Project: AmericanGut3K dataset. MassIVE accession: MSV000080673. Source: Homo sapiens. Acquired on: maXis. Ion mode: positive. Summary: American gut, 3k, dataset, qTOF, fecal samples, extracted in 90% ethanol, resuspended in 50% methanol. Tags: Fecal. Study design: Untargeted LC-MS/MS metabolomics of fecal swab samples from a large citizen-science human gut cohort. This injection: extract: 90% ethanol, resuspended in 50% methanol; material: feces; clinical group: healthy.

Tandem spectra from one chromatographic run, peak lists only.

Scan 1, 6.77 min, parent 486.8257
89.058 <7> 133.083 <5> 211.204 <5> 255.231 <100> 256.233 <25> 478.310 <7> 485.307 <8>

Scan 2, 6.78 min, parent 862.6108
89.058 <7> 133.085 <10> 255.231 <100> 256.235 <16> 862.609 <40>

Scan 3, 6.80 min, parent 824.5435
255.231 <3> 256.235 <3> 595.329 <2> 820.591 <3> 821.597 <2> 824.544 <100>

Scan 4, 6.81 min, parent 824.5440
255.231 <2> 256.235 <2> 595.333 <3> 820.593 <2> 824.545 <100>

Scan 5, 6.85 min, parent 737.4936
735.489 <100> 737.495 <10>

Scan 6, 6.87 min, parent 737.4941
735.488 <100> 737.494 <10>

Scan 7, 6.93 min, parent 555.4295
255.231 <100> 256.234 <19> 537.399 <18> 538.404 <6> 555.432 <7>

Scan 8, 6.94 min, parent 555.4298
255.232 <100> 256.235 <17> 537.400 <17> 538.405 <6> 555.430 <7>

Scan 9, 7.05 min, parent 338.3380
81.070 <76> 95.085 <74> 111.078 <61> 122.103 <68> 215.069 <100> 233.231 <79> 263.164 <71> 294.144 <58> 336.219 <45>

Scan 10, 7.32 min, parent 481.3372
89.058 <34> 117.088 <5> 123.111 <6> 133.084 <27> 137.094 <5> 144.075 <8> 175.101 <10> 177.113 <8> 177.162 <5> 189.165 <6> 212.139 <5> 223.153 <6> 227.202 <5> 240.225 <6> 283.263 <100> 283.714 <7> 284.268 <20> 404.825 <5> 409.255 <5> 478.270 <6> 479.335 <50> 479.402 <8>

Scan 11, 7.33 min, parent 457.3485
83.084 <2> 85.098 <2> 89.058 <8> 156.993 <1> 160.931 <1> 175.084 <1> 177.112 <8> 185.097 <1> 188.091 <2> 191.181 <2> 221.139 <1> 253.114 <1> 265.167 <3> 283.266 <24> 285.267 <3> 307.269 <3> 349.821 <2> 412.152 <2> 433.284 <3> 455.116 <1> 455.330 <2> 457.350 <100>

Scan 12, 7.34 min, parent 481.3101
89.059 <23> 133.085 <22> 155.100 <3> 177.113 <12> 221.141 <4> 283.261 <78> 284.266 <16> 285.272 <4> 479.336 <7> 481.307 <100>

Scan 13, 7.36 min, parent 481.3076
89.060 <7> 133.085 <10> 177.112 <4> 239.238 <5> 283.263 <56> 284.266 <11> 479.334 <3> 481.307 <100>

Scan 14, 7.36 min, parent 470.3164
89.060 <6> 95.085 <4> 133.087 <5> 239.238 <6> 283.263 <100> 284.266 <21> 470.317 <10>

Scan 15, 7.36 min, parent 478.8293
89.058 <8> 133.085 <13> 166.092 <5> 283.263 <100> 284.267 <17>

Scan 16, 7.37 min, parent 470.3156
89.057 <7> 125.132 <4> 133.085 <4> 177.110 <5> 188.101 <7> 239.232 <7> 283.263 <100> 284.264 <17> 470.319 <10>

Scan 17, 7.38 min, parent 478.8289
89.059 <15> 133.083 <10> 239.239 <5> 283.263 <100> 284.268 <15>

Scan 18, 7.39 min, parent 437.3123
82.076 <4> 87.045 <6> 89.058 <39> 98.984 <19> 100.990 <5> 109.098 <8> 133.087 <36> 134.086 <6> 137.130 <4> 155.098 <6> 177.111 <21> 201.167 <4> 239.242 <7> 240.244 <6> 247.804 <4> 283.162 <5> 283.263 <100> 284.268 <20> 397.249 <5> 434.779 <8> 435.317 <12>

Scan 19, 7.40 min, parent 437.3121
89.059 <40> 95.084 <4> 98.983 <21> 102.067 <7> 116.991 <5> 124.081 <16> 133.084 <23> 177.115 <16> 199.124 <5> 221.138 <6> 239.238 <8> 265.166 <4> 283.262 <100> 284.264 <9> 366.801 <6> 377.260 <7> 434.778 <4>

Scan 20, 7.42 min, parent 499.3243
81.064 <3> 87.044 <5> 95.086 <6> 98.983 <3> 109.100 <4> 133.088 <5> 137.132 <4> 149.129 <4> 151.148 <4> 165.162 <4> 171.143 <5> 206.196 <4> 263.230 <3> 283.265 <5> 291.170 <3> 295.155 <4> 368.306 <3> 401.261 <5> 435.127 <4> 470.291 <4> 496.809 <4> 499.323 <100>

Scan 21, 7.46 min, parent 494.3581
81.067 <10> 89.058 <36> 99.115 <6> 109.098 <7> 111.114 <7> 125.001 <7> 133.085 <7> 173.131 <7> 176.097 <6> 177.117 <30> 223.152 <8> 255.230 <51> 263.131 <6> 266.162 <8> 266.262 <7> 283.211 <10> 283.262 <100> 284.266 <38> 309.275 <53> 368.267 <9> 415.259 <6> 460.337 <7>

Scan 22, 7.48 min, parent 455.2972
98.983 <8> 102.067 <6> 109.106 <7> 151.112 <5> 155.018 <4> 163.142 <5> 235.198 <5> 257.234 <5> 295.355 <4> 305.206 <4> 351.199 <5> 361.268 <4> 395.206 <6> 455.300 <100>

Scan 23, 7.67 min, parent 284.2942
85.104 <9> 101.059 <5> 111.079 <10> 111.118 <5> 117.091 <6> 125.092 <4> 136.120 <4> 143.109 <4> 149.134 <5> 163.152 <8> 164.158 <6> 191.176 <10> 195.178 <6> 203.177 <4> 203.893 <8> 223.205 <8> 223.251 <6> 225.221 <8> 247.234 <8> 254.143 <6> 265.257 <10> 284.298 <100>

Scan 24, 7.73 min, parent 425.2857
87.045 <5> 128.070 <2> 170.154 <3> 177.114 <5> 205.201 <3> 225.164 <3> 261.009 <2> 263.238 <3> 335.258 <3> 379.138 <4> 380.299 <3> 397.257 <2> 425.288 <100>

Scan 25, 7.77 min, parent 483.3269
481.351 <100> 483.331 <11>

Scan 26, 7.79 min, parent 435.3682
80.973 <5> 83.067 <7> 95.086 <8> 98.983 <100> 116.996 <6> 122.072 <6> 135.078 <6> 140.148 <12> 151.073 <7> 153.127 <6> 179.008 <8> 191.144 <8> 199.000 <10> 249.164 <8> 255.233 <10> 267.167 <7> 268.176 <6> 297.276 <6> 310.282 <12> 363.366 <7> 425.343 <5> 433.301 <22>

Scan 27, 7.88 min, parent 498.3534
89.059 <23> 133.085 <26> 177.112 <14> 219.132 <4> 309.332 <4> 311.294 <100> 312.297 <30> 495.322 <23> 495.822 <15> 496.329 <12> 498.353 <6>

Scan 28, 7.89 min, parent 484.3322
89.058 <13> 133.085 <8> 166.089 <7> 188.100 <10> 227.199 <4> 267.266 <4> 311.295 <100> 312.298 <22> 481.254 <5> 481.352 <8>

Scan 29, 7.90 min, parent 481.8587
117.088 <4> 144.076 <10> 181.191 <6> 210.092 <5> 232.135 <5> 265.158 <4> 267.275 <9> 311.296 <100> 312.300 <13>

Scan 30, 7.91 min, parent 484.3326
83.086 <5> 89.057 <9> 144.075 <6> 177.107 <4> 188.106 <5> 267.267 <8> 311.293 <100> 312.297 <37> 313.235 <4> 333.187 <4> 351.197 <5> 481.347 <6>

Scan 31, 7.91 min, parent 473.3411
89.059 <25> 111.115 <5> 133.084 <27> 177.113 <14> 221.144 <5> 267.266 <4> 311.295 <100> 312.297 <18> 471.331 <6>

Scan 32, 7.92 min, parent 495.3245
80.054 <4> 89.059 <14> 133.084 <20> 177.113 <10> 311.295 <80> 312.299 <21> 495.324 <100>

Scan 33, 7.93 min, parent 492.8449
89.059 <18> 131.065 <4> 133.086 <29> 177.112 <12> 267.268 <4> 311.294 <100> 312.301 <23> 313.308 <4> 484.334 <7> 492.844 <5>

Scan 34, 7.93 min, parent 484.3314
89.059 <17> 97.101 <5> 123.118 <5> 133.085 <9> 188.105 <7> 267.267 <6> 311.293 <100> 312.300 <16> 313.297 <5>

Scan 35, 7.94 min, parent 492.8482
87.042 <10> 89.059 <15> 133.084 <25> 174.074 <5> 177.108 <8> 210.116 <5> 239.149 <5> 311.294 <100> 312.296 <22>

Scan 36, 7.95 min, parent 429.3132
80.055 <11> 85.029 <5> 89.058 <25> 95.087 <21> 117.092 <10> 127.148 <5> 165.091 <10> 167.065 <7> 175.098 <5> 177.108 <30> 184.170 <7> 189.167 <8> 227.197 <12> 311.246 <10> 311.295 <100> 312.297 <27> 315.162 <5> 427.074 <6> 427.202 <6> 427.285 <4>

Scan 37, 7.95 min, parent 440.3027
98.983 <38> 99.118 <52> 137.131 <53> 173.136 <35> 188.049 <43> 203.179 <40> 267.275 <58> 311.287 <100> 313.303 <60> 385.213 <37> 393.351 <42> 394.350 <55> 419.233 <50> 421.316 <28> 421.374 <27> 423.246 <43> 437.321 <42> 438.513 <82>

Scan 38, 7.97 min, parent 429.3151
87.045 <14> 89.058 <41> 99.102 <7> 107.067 <5> 117.089 <6> 121.099 <5> 123.111 <7> 133.087 <27> 137.136 <7> 156.999 <6> 165.088 <7> 171.134 <9> 177.111 <13> 199.127 <6> 199.166 <6> 203.173 <5> 225.108 <7> 227.207 <12> 249.261 <7> 267.268 <7> 311.294 <100> 312.300 <37>

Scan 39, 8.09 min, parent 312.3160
75.026 <33> 83.089 <58> 85.098 <38> 88.074 <100> 95.081 <44> 97.062 <38> 124.087 <52> 124.119 <39> 153.830 <56> 195.213 <32> 268.295 <36> 270.286 <98> 271.274 <24> 309.870 <67> 310.058 <42> 310.123 <48> 310.213 <26> 310.262 <39> 310.329 <36>

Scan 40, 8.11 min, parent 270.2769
83.082 <3> 109.100 <8> 124.109 <3> 252.268 <3> 268.249 <3> 270.276 <100>

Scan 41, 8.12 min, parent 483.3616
87.040 <5> 167.101 <3> 204.127 <2> 240.263 <2> 253.171 <2> 262.851 <4> 311.251 <3> 313.256 <3> 465.283 <3> 480.519 <3> 481.255 <6> 481.356 <12> 481.564 <3> 483.367 <100>

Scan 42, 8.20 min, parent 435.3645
98.983 <100> 119.141 <4> 126.965 <4> 194.993 <7> 229.006 <5> 248.011 <6> 284.260 <4> 311.201 <5> 311.294 <84> 312.294 <41> 313.301 <7> 377.266 <4> 417.365 <11> 433.304 <15>

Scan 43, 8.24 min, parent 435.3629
95.082 <4> 98.983 <100> 109.032 <5> 116.993 <7> 135.113 <4> 157.855 <5> 165.015 <7> 178.997 <4> 180.981 <7> 197.012 <13> 213.010 <13> 214.014 <5> 229.008 <5> 230.006 <6> 247.240 <4> 247.840 <5> 260.968 <5> 283.248 <5> 311.255 <8> 311.295 <47> 312.280 <7> 312.301 <9>

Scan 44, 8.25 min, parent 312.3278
135.116 <4> 143.091 <3> 148.017 <4> 185.011 <4> 219.170 <3> 238.113 <3> 260.108 <4> 265.215 <3> 270.275 <4> 271.281 <6> 294.241 <3> 310.309 <8> 310.737 <6> 312.328 <100>

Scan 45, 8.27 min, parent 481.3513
117.091 <9> 175.127 <12> 267.227 <16> 279.124 <7> 286.783 <11> 303.238 <8> 311.293 <28> 339.255 <7> 393.233 <9> 421.786 <11> 422.207 <10> 461.386 <7> 463.248 <9> 465.367 <11> 478.505 <8> 479.344 <8> 481.347 <100>

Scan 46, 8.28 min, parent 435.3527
98.983 <100> 116.995 <10> 155.016 <5> 164.978 <4> 167.067 <6> 179.004 <7> 194.996 <4> 213.007 <8> 215.020 <4> 228.999 <5> 267.170 <11> 311.297 <4> 312.293 <5> 352.183 <5>

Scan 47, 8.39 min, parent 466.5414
85.100 <48> 98.984 <46> 109.064 <23> 119.093 <68> 126.022 <46> 132.103 <35> 163.144 <30> 199.168 <51> 224.121 <33> 227.198 <35> 240.151 <28> 255.231 <38> 302.149 <29> 312.298 <29> 324.991 <32> 347.332 <29> 366.697 <23> 405.211 <23> 421.347 <26> 439.846 <45> 449.350 <25> 464.301 <100>

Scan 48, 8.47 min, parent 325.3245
83.083 <6> 149.129 <5> 266.273 <7> 284.294 <100> 284.714 <6> 285.253 <6> 285.302 <17> 321.748 <5> 323.219 <5> 323.331 <7> 325.324 <8>

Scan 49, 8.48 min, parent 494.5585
81.067 <6> 89.059 <10> 98.980 <6> 161.074 <3> 162.898 <5> 172.970 <4> 229.047 <5> 233.169 <4> 236.237 <6> 255.236 <5> 293.157 <4> 413.333 <3> 433.762 <4> 448.372 <4> 466.396 <6> 479.859 <6> 494.566 <100>

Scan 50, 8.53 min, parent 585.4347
87.045 <15> 143.074 <11> 146.911 <10> 165.160 <8> 199.129 <23> 200.131 <10> 203.135 <8> 227.200 <25> 233.167 <14> 283.262 <18> 303.247 <8> 311.288 <13> 346.354 <11> 359.278 <12> 405.361 <15> 556.426 <9> 558.013 <16> 582.408 <60> 582.909 <17> 583.407 <28> 583.524 <11> 585.429 <100>

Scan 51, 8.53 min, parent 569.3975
81.028 <6> 85.065 <4> 115.110 <18> 117.092 <8> 145.104 <7> 168.079 <4> 173.149 <7> 227.199 <6> 231.196 <9> 243.177 <9> 272.188 <4> 289.235 <4> 310.312 <4> 320.180 <3> 330.737 <3> 371.139 <3> 371.239 <5> 562.361 <6> 566.412 <11> 567.426 <3> 567.504 <3> 569.405 <100>

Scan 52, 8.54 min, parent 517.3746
81.030 <5> 83.077 <4> 87.043 <7> 98.950 <4> 106.049 <5> 108.089 <8> 117.091 <12> 162.915 <4> 186.121 <5> 233.175 <4> 262.253 <10> 283.262 <5> 299.056 <5> 311.295 <8> 339.315 <8> 447.313 <5> 473.358 <5> 514.345 <5> 514.415 <100> 515.314 <10> 515.357 <32> 515.419 <44>

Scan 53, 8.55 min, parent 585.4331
81.068 <9> 87.044 <5> 95.083 <5> 115.117 <8> 171.136 <10> 175.133 <14> 227.199 <37> 283.267 <5> 284.818 <7> 311.290 <8> 317.184 <6> 333.282 <8> 345.294 <6> 349.187 <6> 407.345 <5> 502.402 <5> 559.030 <9> 581.898 <9> 582.402 <36> 582.916 <15> 583.424 <5> 585.430 <100>

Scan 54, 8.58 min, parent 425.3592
87.045 <11> 119.086 <7> 147.118 <6> 165.081 <5> 175.142 <4> 196.098 <6> 208.017 <8> 225.193 <5> 273.242 <5> 324.316 <4> 406.337 <4> 411.321 <5> 421.346 <7> 423.311 <27> 425.357 <100>

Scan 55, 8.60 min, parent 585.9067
81.028 <4> 89.058 <6> 109.067 <6> 115.113 <4> 117.092 <5> 183.170 <5> 227.199 <100> 228.203 <15> 229.208 <5> 280.267 <4> 284.815 <6> 311.293 <5> 353.739 <5> 405.383 <8> 582.345 <8>

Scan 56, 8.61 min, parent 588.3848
87.042 <11> 117.093 <10> 137.054 <5> 159.123 <7> 199.141 <7> 199.169 <8> 204.154 <9> 227.201 <100> 228.201 <18> 255.236 <7> 285.154 <5> 291.213 <7> 310.292 <6> 311.293 <65> 312.300 <19> 471.837 <6> 545.399 <6> 585.431 <13> 585.481 <8> 585.907 <10> 586.060 <8> 588.387 <78>

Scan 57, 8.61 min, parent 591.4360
87.043 <12> 133.085 <8> 151.108 <5> 175.129 <8> 189.132 <5> 227.199 <67> 228.209 <20> 283.279 <5> 308.300 <5> 310.312 <26> 311.295 <71> 312.298 <18> 327.337 <7> 352.069 <5> 366.266 <6> 388.236 <6> 435.312 <5> 588.296 <5> 588.385 <100> 588.887 <46> 589.390 <47> 589.440 <6>

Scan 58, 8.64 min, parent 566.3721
95.083 <6> 99.077 <4> 190.170 <5> 227.198 <100> 228.203 <20> 248.073 <5> 255.233 <5> 282.276 <15> 284.283 <5> 285.134 <5> 310.313 <15> 311.295 <30> 312.304 <9> 354.735 <5> 541.363 <5> 542.378 <5> 556.833 <6> 563.899 <9> 564.351 <8> 564.394 <11> 564.449 <18> 566.373 <75>

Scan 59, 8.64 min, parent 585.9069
83.087 <8> 99.076 <10> 115.113 <10> 117.091 <21> 119.088 <8> 137.110 <14> 158.120 <8> 177.108 <9> 199.168 <10> 227.148 <9> 227.199 <100> 228.201 <13> 230.142 <8> 284.273 <14> 323.210 <11> 345.348 <9> 405.391 <8> 567.494 <17> 572.190 <11> 582.490 <8> 583.892 <15> 585.909 <40>

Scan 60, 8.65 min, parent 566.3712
89.057 <3> 117.089 <3> 131.068 <5> 189.126 <3> 194.121 <3> 227.198 <33> 228.144 <3> 228.204 <5> 269.724 <3> 283.276 <8> 284.285 <3> 285.127 <2> 299.302 <3> 309.275 <4> 310.306 <6> 311.295 <16> 312.297 <6> 563.388 <4> 563.896 <4> 564.377 <5> 564.460 <7> 566.372 <100>

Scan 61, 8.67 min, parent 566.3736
86.058 <5> 165.168 <6> 177.109 <7> 204.180 <5> 227.202 <57> 228.203 <7> 255.208 <6> 275.116 <6> 281.289 <5> 282.276 <21> 290.214 <5> 310.311 <17> 311.294 <26> 312.294 <9> 328.333 <5> 339.323 <5> 345.179 <7> 367.227 <6> 443.385 <5> 541.363 <10> 564.404 <13> 566.377 <100>

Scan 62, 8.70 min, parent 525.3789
121.098 <3> 156.096 <3> 173.023 <4> 177.110 <6> 199.168 <4> 223.179 <3> 227.199 <28> 228.203 <6> 255.228 <4> 267.150 <3> 283.258 <5> 313.303 <4> 456.322 <4> 488.441 <4> 522.347 <7> 522.597 <9> 522.802 <5> 522.844 <3> 523.364 <3> 523.402 <4> 523.553 <3> 525.377 <100>

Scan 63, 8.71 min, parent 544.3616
87.042 <6> 95.092 <6> 109.097 <5> 111.113 <5> 143.095 <5> 151.148 <5> 171.138 <10> 175.132 <5> 177.115 <6> 182.020 <5> 186.131 <5> 220.171 <6> 227.202 <28> 229.148 <6> 244.168 <5> 283.274 <5> 360.255 <5> 397.393 <5> 513.352 <6> 541.368 <7> 542.423 <6> 544.359 <100>
